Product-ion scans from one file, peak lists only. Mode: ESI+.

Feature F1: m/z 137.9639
peaks <- data.frame(mass = c(49.9448, 55.9350, 64.9777, 67.0520, 68.0576, 81.9378, 92.0503, 121.0287),
  intensity = c(4, 46, 15, 6, 5, 100, 21, 11))

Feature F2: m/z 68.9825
peaks <- data.frame(mass = c(53.0167, 65.9646),
  intensity = c(23, 100))

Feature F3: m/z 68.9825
peaks <- data.frame(mass = c(41.0391, 42.0343, 65.9626),
  intensity = c(100, 52, 5))

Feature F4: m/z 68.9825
peaks <- data.frame(mass = c(40.9885, 41.0392, 42.0341, 42.0690, 54.0449, 62.2431),
  intensity = c(53, 100, 80, 5, 31, 12))

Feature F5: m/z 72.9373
peaks <- data.frame(mass = c(43.0174, 45.0342, 55.9347, 72.9373),
  intensity = c(4, 12, 88, 100))

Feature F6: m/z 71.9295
peaks <- data.frame(mass = c(40.0613, 42.0329, 44.0497, 55.9351, 55.9568, 56.0495, 56.1552, 57.0573, 70.0652, 71.9290),
  intensity = c(3, 8, 100, 21, 23, 23, 3, 6, 15, 17))

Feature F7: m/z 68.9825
peaks <- data.frame(mass = c(40.4943, 42.0344, 42.0648, 50.0153, 52.9397),
  intensity = c(63, 100, 4, 33, 20))

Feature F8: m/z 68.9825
peaks <- data.frame(mass = c(52.9389, 53.9375),
  intensity = c(100, 65))

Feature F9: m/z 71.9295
peaks <- data.frame(mass = c(40.1805, 40.5812, 42.0340, 44.0499, 55.0534, 55.9350, 55.9567, 56.0152, 56.0486, 57.0576, 70.0662, 71.9298),
  intensity = c(4, 10, 13, 100, 6, 33, 54, 18, 5, 20, 6, 43))

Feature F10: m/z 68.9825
peaks <- data.frame(mass = c(68.9365, 68.9517, 68.9815, 69.0447, 69.0904, 69.1695),
  intensity = c(100, 92, 5, 95, 2, 7))

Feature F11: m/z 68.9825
peaks <- data.frame(mass = c(41.0025, 41.0398, 42.0341),
  intensity = c(34, 100, 41))

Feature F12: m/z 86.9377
peaks <- data.frame(mass = c(40.9701, 42.9647, 53.9388, 53.9617, 56.9426, 58.0655, 69.9347, 70.9415),
  intensity = c(14, 3, 40, 4, 28, 25, 84, 100))

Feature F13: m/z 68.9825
peaks <- data.frame(mass = c(41.0397),
  intensity = c(100))

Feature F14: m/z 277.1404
peaks <- data.frame(mass = c(57.0687, 156.0624, 170.8866, 186.8807, 186.9488, 191.0134, 191.0464, 199.8608, 200.7958, 202.8911, 215.8607, 217.0726, 217.9357, 227.8205, 231.8611, 235.8774, 258.8825, 259.3031, 261.0216, 277.1402),
  intensity = c(7, 2, 6, 18, 1, 9, 1, 3, 4, 7, 9, 5, 6, 4, 9, 4, 9, 1, 5, 100))

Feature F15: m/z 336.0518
peaks <- data.frame(mass = c(43.0538, 133.0976, 174.0150, 179.0150, 191.0137, 202.0446, 207.0457, 209.0226, 233.0244, 246.0339, 249.0214, 251.0352, 253.0143, 254.0176, 274.0513, 277.0166, 289.8576),
  intensity = c(3, 3, 4, 9, 8, 6, 23, 11, 9, 5, 4, 58, 100, 4, 3, 5, 3))

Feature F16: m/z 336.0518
peaks <- data.frame(mass = c(134.1013, 144.1171, 150.9810, 178.9793, 179.0154, 191.0149, 202.0448, 207.0448, 209.0262, 223.0048, 233.0228, 246.0299, 249.0196, 251.0354, 253.0150, 257.9744, 274.0279, 274.0529, 277.0155, 295.0201),
  intensity = c(3, 4, 7, 8, 10, 7, 9, 16, 19, 5, 7, 6, 15, 83, 100, 4, 3, 4, 9, 4))

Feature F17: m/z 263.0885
peaks <- data.frame(mass = c(67.0516, 72.9368, 84.9610, 84.9945, 86.9549, 93.0679, 133.8752, 144.9920, 145.0183, 149.9645, 157.8743, 171.9119, 172.8586, 172.9533, 177.0322, 177.0854, 186.8894, 187.8826, 199.8738, 201.8685, 219.1393, 245.9084),
  intensity = c(39, 16, 74, 6, 28, 36, 45, 61, 7, 31, 39, 55, 67, 59, 100, 3, 8, 29, 54, 17, 13, 30))

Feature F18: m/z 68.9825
peaks <- data.frame(mass = c(41.0037, 41.0393, 42.0341, 42.0644),
  intensity = c(28, 47, 100, 4))

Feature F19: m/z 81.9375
peaks <- data.frame(mass = c(67.0491, 67.0744, 77.0375),
  intensity = c(100, 10, 73))

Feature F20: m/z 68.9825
peaks <- data.frame(mass = c(41.0041, 41.0389, 42.0340, 52.9407),
  intensity = c(10, 100, 25, 30))

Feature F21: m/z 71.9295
peaks <- data.frame(mass = c(44.0498, 44.2045, 53.0395, 55.9346, 55.9563, 57.0567, 70.0661, 71.9284),
  intensity = c(100, 9, 20, 53, 35, 33, 6, 47))

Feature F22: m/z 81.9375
peaks <- data.frame(mass = c(54.0341, 55.0543, 55.0817, 67.0403),
  intensity = c(100, 90, 4, 9))

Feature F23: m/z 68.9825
peaks <- data.frame(mass = c(41.0397, 42.0330, 65.9647),
  intensity = c(53, 32, 100))

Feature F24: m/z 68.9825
peaks <- data.frame(mass = c(42.0332),
  intensity = c(100))

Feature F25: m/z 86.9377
peaks <- data.frame(mass = c(40.9711, 40.9938, 42.0428, 42.9662, 42.9872, 44.0322, 53.9393, 55.9342, 56.0501, 56.9409, 57.9319, 58.9409, 58.9602, 69.9342, 70.9427),
  intensity = c(99, 4, 44, 100, 4, 5, 17, 85, 36, 8, 26, 8, 48, 99, 72))

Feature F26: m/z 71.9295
peaks <- data.frame(mass = c(40.1403, 40.5427, 42.0350, 44.0498, 55.0536, 55.9353, 55.9560, 56.0495, 57.0567, 70.0656, 71.9296),
  intensity = c(7, 9, 100, 73, 8, 54, 25, 36, 17, 23, 65))

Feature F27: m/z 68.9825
peaks <- data.frame(mass = c(42.0349, 68.9826),
  intensity = c(100, 42))

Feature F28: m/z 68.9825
peaks <- data.frame(mass = c(41.0399, 42.0328),
  intensity = c(15, 100))

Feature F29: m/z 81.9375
peaks <- data.frame(mass = c(41.0389, 42.0339, 55.0532),
  intensity = c(40, 92, 100))

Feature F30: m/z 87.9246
peaks <- data.frame(mass = c(42.0354, 43.0556, 44.0176, 44.0506, 46.0651, 46.9875, 55.9347, 55.9572, 69.9376, 70.0639, 70.9419, 71.9273, 71.9536, 72.9378),
  intensity = c(17, 13, 3, 26, 99, 100, 46, 33, 5, 9, 8, 11, 11, 27))

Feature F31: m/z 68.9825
peaks <- data.frame(mass = c(42.0350, 52.0188, 52.0456),
  intensity = c(87, 100, 3))

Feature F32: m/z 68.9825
peaks <- data.frame(mass = c(41.0394, 42.0347, 68.9864),
  intensity = c(100, 45, 6))

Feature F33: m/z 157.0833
peaks <- data.frame(mass = c(50.9549, 51.9403, 52.9491, 52.9772, 56.9418, 56.9582, 58.9596, 67.9349, 69.0713, 69.9331, 72.9367, 82.9394, 83.0445, 83.9293, 92.9766, 94.9422, 94.9674, 96.9384, 100.9334, 121.0982, 124.9697, 128.0607, 137.9777, 142.0461),
  intensity = c(6, 6, 100, 4, 22, 4, 15, 5, 3, 24, 8, 28, 7, 18, 3, 4, 6, 82, 14, 9, 20, 4, 7, 22))

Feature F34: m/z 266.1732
peaks <- data.frame(mass = c(96.9382, 117.0680, 118.9790, 145.0991, 145.1600, 159.9264, 181.0809, 189.9318, 202.9162, 203.8675, 203.8922, 216.8938, 218.9906, 219.0646, 219.9223, 219.9527, 247.8567, 266.1738),
  intensity = c(14, 7, 7, 49, 2, 4, 18, 31, 24, 8, 3, 9, 21, 27, 18, 2, 9, 100))

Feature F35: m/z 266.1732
peaks <- data.frame(mass = c(67.0548, 84.9596, 84.9946, 113.8708, 119.8763, 136.8892, 194.8794, 195.0981, 207.1778, 216.9922, 222.2804, 223.1048, 238.8793, 250.9630, 266.1734),
  intensity = c(36, 74, 5, 21, 15, 11, 19, 21, 7, 26, 14, 3, 8, 32, 100))

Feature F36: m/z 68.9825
peaks <- data.frame(mass = c(41.0025, 42.0335, 65.9653),
  intensity = c(28, 100, 32))

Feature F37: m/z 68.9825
peaks <- data.frame(mass = c(41.0388, 42.0341, 42.1683, 56.0488),
  intensity = c(29, 100, 5, 15))

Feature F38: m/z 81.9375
peaks <- data.frame(mass = c(49.9883, 67.0430, 80.0485, 80.0791),
  intensity = c(76, 18, 100, 4))

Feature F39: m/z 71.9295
peaks <- data.frame(mass = c(41.0401, 42.0346, 44.0219, 44.0500, 55.0532, 55.9346, 55.9559, 56.0499, 71.9297),
  intensity = c(6, 38, 8, 100, 7, 53, 9, 32, 39))

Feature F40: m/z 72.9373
peaks <- data.frame(mass = c(44.0494, 45.0340, 45.0529, 55.0528, 55.9349, 57.0566, 72.9371),
  intensity = c(2, 10, 3, 2, 59, 2, 100))

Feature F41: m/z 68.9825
peaks <- data.frame(mass = c(41.0384, 42.0345, 52.9399),
  intensity = c(40, 100, 3))

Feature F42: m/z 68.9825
peaks <- data.frame(mass = c(40.4943, 41.0383),
  intensity = c(100, 90))

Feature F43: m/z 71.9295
peaks <- data.frame(mass = c(42.0338, 44.0499, 55.0542, 55.9344, 55.9570, 56.0490, 57.0573, 57.4210, 70.0640, 71.9289),
  intensity = c(16, 100, 6, 8, 20, 8, 49, 4, 6, 37))

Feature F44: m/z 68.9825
peaks <- data.frame(mass = c(65.9655),
  intensity = c(100))

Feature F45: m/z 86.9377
peaks <- data.frame(mass = c(40.9705, 42.9662, 43.0414, 44.9965, 53.9393, 56.9425, 69.9339, 70.9415, 70.9751),
  intensity = c(23, 32, 20, 15, 5, 5, 59, 100, 3))

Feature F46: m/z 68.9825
peaks <- data.frame(mass = c(41.0386, 42.0341, 50.2179),
  intensity = c(35, 100, 7))

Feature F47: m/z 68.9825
peaks <- data.frame(mass = c(42.0343, 68.9833),
  intensity = c(100, 3))

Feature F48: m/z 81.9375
peaks <- data.frame(mass = c(41.0379, 53.0388, 67.0427, 77.0375),
  intensity = c(80, 77, 39, 100))

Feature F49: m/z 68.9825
peaks <- data.frame(mass = c(42.0327, 52.9385),
  intensity = c(100, 98))

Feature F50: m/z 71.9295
peaks <- data.frame(mass = c(42.0346, 44.0497, 53.0380, 55.0537, 55.9342, 55.9557, 56.0493, 56.9339, 57.0579, 71.9291),
  intensity = c(45, 100, 11, 9, 19, 4, 8, 12, 25, 48))

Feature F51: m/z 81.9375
peaks <- data.frame(mass = c(49.9451, 54.0422, 67.0426, 80.0605),
  intensity = c(82, 100, 40, 12))

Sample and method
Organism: Homo sapiens
Acquired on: 6545 Q-TOF LC/MS
Title: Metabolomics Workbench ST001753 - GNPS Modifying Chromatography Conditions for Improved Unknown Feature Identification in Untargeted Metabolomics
